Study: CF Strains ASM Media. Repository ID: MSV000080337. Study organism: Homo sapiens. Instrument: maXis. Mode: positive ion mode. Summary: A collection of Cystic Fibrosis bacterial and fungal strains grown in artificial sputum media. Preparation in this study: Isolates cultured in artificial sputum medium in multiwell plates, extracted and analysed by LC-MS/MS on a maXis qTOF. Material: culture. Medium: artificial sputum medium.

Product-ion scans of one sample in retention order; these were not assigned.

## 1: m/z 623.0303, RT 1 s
s (30-100%): 393.971 455.988 477.991 540.005 623.029 | m (5-30%): 77.991 186.965 289.948 290.934 329.969 331.957 351.952 352.941 394.980 413.978 415.970 416.964 456.068 476.000 479.003 500.948 535.148 558.011

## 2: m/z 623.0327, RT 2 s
s (30-100%): 455.987 477.988 540.005 623.032 | m (5-30%): 173.153 186.961 204.978 269.935 270.920 289.939 290.935 333.954 351.965 352.932 374.963 393.971 404.803 413.975 415.977 457.989 475.993 478.990 494.062 520.006 541.032 556.965 558.007 559.023

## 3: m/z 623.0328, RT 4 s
s (30-100%): 540.009 623.035 | m (5-30%): 249.928 260.153 267.936 289.942 290.009 290.924 290.951 291.937 292.927 327.963 331.955 333.947 351.960 393.973 395.971 413.974 415.970 455.989 475.993 477.987 541.009 558.014 559.003 560.005

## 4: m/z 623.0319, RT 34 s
s (30-100%): 393.970 540.007 558.015 623.029 | m (5-30%): 99.996 168.001 186.960 232.731 289.944 290.930 295.994 329.950 331.948 332.946 351.955 353.953 391.975 395.969 411.975 413.979 475.996 477.990 526.775 529.187 541.011

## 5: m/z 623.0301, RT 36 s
s (30-100%): 477.989 540.004 623.030 | m (5-30%): 110.079 112.896 196.922 256.724 260.124 269.942 290.920 291.935 302.891 350.952 353.946 354.968 393.971 409.983 411.980 413.987 416.950 455.987 456.038 457.993 475.993 527.254 541.008 558.012 570.986

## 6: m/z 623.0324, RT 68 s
s (30-100%): 353.957 455.991 477.987 540.006 541.018 558.020 623.030 | m (5-30%): 123.993 124.983 227.928 266.930 269.934 290.925 292.926 308.947 311.991 331.952 333.947 335.952 350.959 351.962 372.058 393.966 413.977 415.974 475.992 478.985 520.684

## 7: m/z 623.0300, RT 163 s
s (30-100%): 393.971 415.975 477.989 540.003 623.036 | m (5-30%): 140.010 190.114 244.930 330.029 331.214 354.020 375.028 393.927 395.167 395.968 396.025 405.132 410.897 413.974 414.164 431.957 456.990 476.001 529.809 540.071 549.098 558.014 619.449

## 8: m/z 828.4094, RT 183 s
s (30-100%): 341.222 488.201 489.201 588.268 | m (5-30%): 172.032 176.129 209.059 219.099 242.153 247.111 259.099 278.089 283.094 306.917 343.886 391.155 399.124 407.190 463.146 471.163 555.085 580.161 587.270 610.830 651.075 689.458 721.980 828.399

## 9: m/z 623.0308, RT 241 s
s (30-100%): 287.138 290.922 374.942 393.964 455.982 475.990 477.991 540.007 602.014 623.035 | m (5-30%): 125.994 227.145 246.933 255.013 258.907 270.971 314.852 326.197 331.961 350.959 351.968 372.169 389.179 457.975 473.090 518.011 540.108 558.017

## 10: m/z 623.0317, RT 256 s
s (30-100%): 413.979 477.988 540.008 558.019 623.031 | m (5-30%): 102.037 147.099 171.152 204.966 206.963 212.911 237.066 245.081 254.931 267.934 277.109 287.942 290.011 291.934 329.970 331.955 348.780 393.972 453.325 455.986 475.484 475.995 521.182

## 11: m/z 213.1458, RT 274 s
s (30-100%): 159.069 | m (5-30%): 84.960 103.058 116.052 120.044 130.067 131.071 158.061 160.072 172.082 174.093 183.084 184.059 184.078 185.093 | w (0-5%): 94.025 111.083 134.062 161.099 168.066 179.056 195.052

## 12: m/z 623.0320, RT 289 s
s (30-100%): 393.965 413.988 477.988 540.005 558.023 623.028 | m (5-30%): 187.944 199.185 219.119 243.940 288.849 309.951 316.873 331.970 337.071 358.074 359.027 387.182 408.700 415.971 420.816 455.984 467.052 475.994 478.995 483.471 538.049 541.000

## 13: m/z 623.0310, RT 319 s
s (30-100%): 291.938 351.961 378.675 393.978 395.965 413.972 455.984 457.977 475.993 477.983 519.995 540.007 558.023 623.032 | m (5-30%): 194.963 243.934 265.946 290.009 290.947 310.995 314.986 333.962 355.011 376.951 390.859 394.965 415.985 496.004

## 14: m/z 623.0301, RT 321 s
s (30-100%): 331.954 477.994 540.006 558.014 623.029 | m (5-30%): 58.033 196.866 250.973 251.165 279.769 318.811 346.864 349.956 353.947 354.939 367.060 413.982 436.160 455.985 457.925 457.981 475.989 478.989 496.022 513.145 548.120 556.037 619.270

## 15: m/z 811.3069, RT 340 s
s (30-100%): 425.135 | m (5-30%): 426.139 427.136 | w (0-5%): 81.992 106.967 113.982 123.039 140.073 146.062 177.085 184.067 211.050 239.090 284.225 365.169 370.744 387.183 409.162 410.160 423.995 424.257 425.883 427.054 467.112 553.171 659.027 681.433 752.871

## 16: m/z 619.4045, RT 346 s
s (30-100%): 393.973 455.992 476.000 477.994 540.007 541.015 558.016 619.405 | m (5-30%): 117.093 150.936 151.009 152.049 189.011 252.844 268.986 274.929 289.011 309.948 323.196 353.957 357.154 409.207 413.979 415.010 415.971 447.908 463.087 469.001

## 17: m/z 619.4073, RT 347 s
s (30-100%): 288.835 321.169 340.694 455.987 475.997 477.985 540.004 558.019 566.123 608.730 | m (5-30%): 167.943 208.965 239.207 298.884 349.085 349.958 353.959 365.135 393.962 408.210 409.158 411.982 415.005 457.971 479.911 490.820 498.744 559.055

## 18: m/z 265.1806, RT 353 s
s (30-100%): 183.068 196.077 210.092 | m (5-30%): 105.031 123.998 130.074 132.042 140.049 144.046 145.055 146.061 152.962 154.064 158.061 159.071 160.039 166.049 172.080 177.036 180.076 184.076 197.083 198.091 209.085 211.095 222.086 224.104 225.103

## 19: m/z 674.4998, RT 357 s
s (30-100%): 341.205 359.218 | m (5-30%): 117.093 175.144 189.922 250.180 254.899 278.245 292.213 317.202 318.203 324.115 337.236 342.217 343.054 343.214 349.133 349.267 357.197 360.219 362.262 378.273 416.789 499.917 503.224 588.951 599.014 642.310

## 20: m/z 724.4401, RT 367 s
s (30-100%): 437.193 438.197 | m (5-30%): 439.203 | w (0-5%): 80.868 149.059 164.929 203.030 211.796 226.152 310.238 312.676 313.031 393.304 403.245 410.189 423.790 435.148 436.833 437.243 437.275 438.663 440.206 447.029 487.295 499.073 520.829 552.803 559.018

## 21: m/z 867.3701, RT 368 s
s (30-100%): 453.169 | m (5-30%): 95.086 151.006 189.167 207.997 209.986 296.302 377.720 384.121 405.199 437.189 438.196 450.279 453.017 454.172 455.164 502.983 550.179 572.944 579.041 639.572 647.975 667.823 682.970 688.305 742.988 813.072 863.016

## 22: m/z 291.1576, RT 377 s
s (30-100%): 158.059 159.068 160.071 163.060 173.083 187.095 288.197 289.198 | m (5-30%): 79.058 85.064 92.062 127.089 130.069 131.003 144.048 147.061 162.059 172.077 174.082 175.065 177.055 183.071 184.076 186.091 188.143 199.138 206.044 230.878

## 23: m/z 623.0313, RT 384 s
s (30-100%): 540.005 623.032 | m (5-30%): 151.112 180.095 248.024 287.957 331.963 350.967 351.689 355.656 377.156 387.890 393.976 413.431 413.975 415.963 426.947 442.254 455.982 468.187 470.482 475.991 477.987 478.986 490.274 543.383 558.019 559.026

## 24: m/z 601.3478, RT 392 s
s (30-100%): 323.160 324.160 | m (5-30%): 110.059 155.012 194.095 199.084 224.999 227.201 228.976 241.092 301.181 302.192 315.191 321.208 321.237 322.124 322.267 324.287 325.135 325.164 325.275 371.185 405.147 443.179 487.040 511.234 542.207 599.301

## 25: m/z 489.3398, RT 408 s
s (30-100%): 489.339 | m (5-30%): 111.045 132.979 151.036 184.130 185.873 206.127 211.117 214.253 221.003 242.050 274.149 310.308 316.187 318.875 324.215 331.218 343.850 345.034 349.197 354.199 369.032 371.181 401.172 448.232 457.020

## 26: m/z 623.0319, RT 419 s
s (30-100%): 81.036 477.991 540.001 558.015 623.028 | m (5-30%): 102.068 119.070 131.003 239.945 282.933 289.943 298.984 309.007 319.230 352.958 373.974 394.033 396.029 415.975 435.990 442.083 452.087 475.918 475.990 496.019 502.311 540.463 620.302

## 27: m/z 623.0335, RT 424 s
s (30-100%): 540.001 623.036 | m (5-30%): 227.934 229.988 242.948 248.985 250.916 306.767 317.004 322.217 323.196 331.954 337.097 351.951 351.977 353.958 383.724 393.973 395.953 415.958 475.986 477.992 496.022 503.260 520.943 537.409 558.018 566.837

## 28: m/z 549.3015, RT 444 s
s (30-100%): 379.170 | m (5-30%): 81.066 89.061 133.086 149.100 150.107 161.100 178.049 178.110 233.107 247.206 249.212 252.171 269.903 274.155 291.234 319.234 324.294 341.318 342.303 371.227 380.174 381.170 403.285 429.275 479.032 485.357 489.271

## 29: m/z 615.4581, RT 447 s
s (30-100%): 319.225 | m (5-30%): 97.028 144.065 167.127 242.279 247.211 248.829 297.240 302.147 303.022 313.277 319.288 319.955 320.176 320.227 321.224 328.993 341.206 356.226 375.952 413.153 419.223 453.203 461.142 502.190 557.162 559.168 574.725

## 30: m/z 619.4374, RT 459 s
s (30-100%): 223.190 247.946 263.195 277.185 283.265 289.989 305.168 311.265 316.195 321.233 323.196 352.999 393.973 395.965 413.966 455.984 475.985 477.993 489.236 496.974 518.265 528.323 540.011 540.991 553.055 558.022 576.681 619.435

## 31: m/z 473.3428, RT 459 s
s (30-100%): 473.345 | m (5-30%): 95.086 132.044 144.104 177.056 184.081 187.027 190.957 197.131 205.140 231.069 240.284 265.218 267.216 268.081 301.005 304.151 318.152 320.300 337.035 356.275 356.699 357.150 397.173 416.363 433.118 440.288 471.311

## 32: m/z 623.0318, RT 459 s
s (30-100%): 475.997 540.009 620.439 623.036 | m (5-30%): 95.084 130.069 176.081 217.129 255.052 257.036 264.272 265.269 277.165 289.833 310.010 323.253 331.955 332.032 333.947 351.176 396.132 396.963 477.986 478.993 517.238 602.000 619.444 621.424

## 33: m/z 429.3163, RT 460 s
s (30-100%): 429.316 | m (5-30%): 86.098 109.099 121.102 131.958 157.061 164.927 169.086 174.991 182.104 221.152 247.049 267.157 283.271 295.198 310.276 324.322 325.327 327.074 334.336 341.318 350.301 359.234 368.341 371.216 388.239 392.295 412.313

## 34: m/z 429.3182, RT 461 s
s (30-100%): 429.318 | m (5-30%): 95.082 97.103 105.070 121.102 168.058 172.100 182.104 191.072 192.997 198.118 210.130 222.155 223.050 226.211 255.064 302.170 309.287 327.070 327.099 338.284 347.249 354.311 356.290 364.296 381.267 411.304 | w (0-5%): 132.042

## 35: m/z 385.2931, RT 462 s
s (30-100%): 385.293 | m (5-30%): 125.100 136.084 171.014 193.097 256.823 265.172 283.211 320.332 321.308 324.326 325.323 327.075 343.017 368.352 | w (0-5%): 383.066

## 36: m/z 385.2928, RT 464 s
s (30-100%): 385.292 | m (5-30%): 112.989 149.136 155.084 181.100 184.070 209.011 209.108 216.904 220.971 223.080 253.967 271.008 324.321 325.326 325.354 342.200 349.141 360.653 364.008

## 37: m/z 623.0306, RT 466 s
s (30-100%): 118.128 123.083 171.949 191.075 222.884 315.162 316.116 322.246 329.956 333.960 380.173 393.972 394.963 415.966 416.984 429.753 477.002 477.990 478.845 498.988 540.005 558.016 560.023 619.450 620.442 623.033 | m (5-30%): 351.954 392.909

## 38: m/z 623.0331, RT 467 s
s (30-100%): 331.953 455.985 477.990 540.006 541.007 545.397 558.016 619.435 621.433 623.034 | m (5-30%): 62.083 105.984 115.035 146.189 166.914 167.966 204.977 282.322 289.944 292.942 309.972 352.029 413.980 457.985 463.917 475.995 524.469 559.025

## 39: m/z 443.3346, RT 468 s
s (30-100%): 443.334 | m (5-30%): 80.945 85.064 91.057 95.086 102.092 121.109 133.106 145.100 149.098 160.090 163.109 165.088 181.118 189.041 255.233 283.258 284.266 285.185 311.296 340.323 341.319 342.333 380.433 396.333 423.353 427.346 439.229

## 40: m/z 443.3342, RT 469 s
s (30-100%): 443.331 | m (5-30%): 98.982 105.072 121.106 142.125 142.944 155.109 162.148 164.924 165.085 179.125 181.128 187.060 192.195 208.132 209.085 237.139 268.159 271.948 283.261 284.265 313.147 323.235 340.322 343.227 366.318 385.166 399.239

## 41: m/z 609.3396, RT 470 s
s (30-100%): 609.342 | m (5-30%): 121.102 138.909 155.111 198.866 218.144 226.137 249.112 253.191 283.275 302.901 318.886 322.328 323.264 326.194 359.317 363.284 410.120 415.273 437.217 458.342 466.348 544.014 553.261 593.446 600.031 | w (0-5%): 601.317 607.343

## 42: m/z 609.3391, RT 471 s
s (30-100%): 609.342 | m (5-30%): 182.963 184.071 229.055 231.165 243.097 271.152 275.196 283.255 305.147 309.209 311.258 313.362 320.226 341.300 345.244 348.291 365.116 373.186 379.201 465.014 465.897 467.373 489.500 497.121 518.328 575.326 602.127

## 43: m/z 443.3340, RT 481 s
s (30-100%): 443.336 | m (5-30%): 96.091 97.115 123.116 142.939 162.002 162.113 164.929 169.083 201.072 211.056 215.953 217.114 220.212 236.133 240.047 264.270 277.142 284.267 286.159 332.391 340.312 344.314 345.170 345.229 352.372 357.246 378.346

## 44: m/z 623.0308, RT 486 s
s (30-100%): 264.268 352.943 477.988 540.006 558.011 621.350 623.029 | m (5-30%): 184.980 191.179 200.115 221.968 250.982 251.234 266.183 290.920 292.914 308.944 324.200 331.956 337.170 347.201 352.212 363.159 413.975 415.972 476.994 477.259 605.609

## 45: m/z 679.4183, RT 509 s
s (30-100%): 679.419 | m (5-30%): 124.078 268.122 268.146 323.186 324.240 368.341 473.243 491.250 537.492 580.540 581.307 607.399 677.504 | w (0-5%): 184.073 269.136 349.241 349.323 350.212 353.266 380.243 449.306 585.368 631.430 636.390 645.595 645.630 663.455

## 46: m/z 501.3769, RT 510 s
s (30-100%): 501.378 | m (5-30%): 87.043 105.035 111.118 137.134 185.107 193.050 197.080 223.057 223.169 233.083 237.124 254.195 264.273 283.261 317.121 341.212 357.236 369.162 398.279 443.305 444.339 457.271 458.279 468.377 469.367 499.339 499.379

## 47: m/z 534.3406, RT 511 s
s (30-100%): 534.340 | m (5-30%): 103.091 133.090 189.126 203.110 222.110 251.165 252.269 282.284 283.285 299.067 332.148 336.317 341.308 364.103 366.143 388.858 395.361 421.237 422.213 429.375 474.385 475.273 478.287 479.303 483.354 531.380 532.274

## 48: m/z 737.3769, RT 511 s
s (30-100%): 184.075 679.419 680.419 | m (5-30%): 120.967 124.998 164.008 166.060 185.076 193.202 205.010 247.071 260.161 262.190 264.286 307.140 349.275 378.308 379.252 379.978 480.396 489.259 545.290 563.501 599.511 679.510 681.425 681.518 735.463

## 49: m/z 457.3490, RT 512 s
s (30-100%): 457.351 | m (5-30%): 95.084 105.033 112.051 130.069 151.100 157.071 158.191 161.135 206.030 209.117 239.143 285.067 302.196 326.298 401.339 418.292 439.345 455.165 455.284 455.344 | w (0-5%): 79.051 108.088 126.070 335.165 383.347 410.281 440.355

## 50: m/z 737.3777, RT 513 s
s (30-100%): 184.074 379.283 679.419 | m (5-30%): 97.099 131.071 156.009 164.004 185.079 219.128 251.108 256.826 262.261 301.215 304.817 325.214 377.300 379.227 379.790 380.282 380.332 381.285 382.289 597.476 680.423 681.430 697.473 735.475 735.719

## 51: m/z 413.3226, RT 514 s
s (30-100%): 413.324 | m (5-30%): 81.073 98.106 111.076 123.116 153.053 155.071 163.084 171.009 172.058 194.051 208.953 211.024 212.010 219.002 267.284 285.131 300.123 | w (0-5%): 145.050 184.073 214.172 237.155 239.173 275.187 286.190 296.165 327.085 406.389
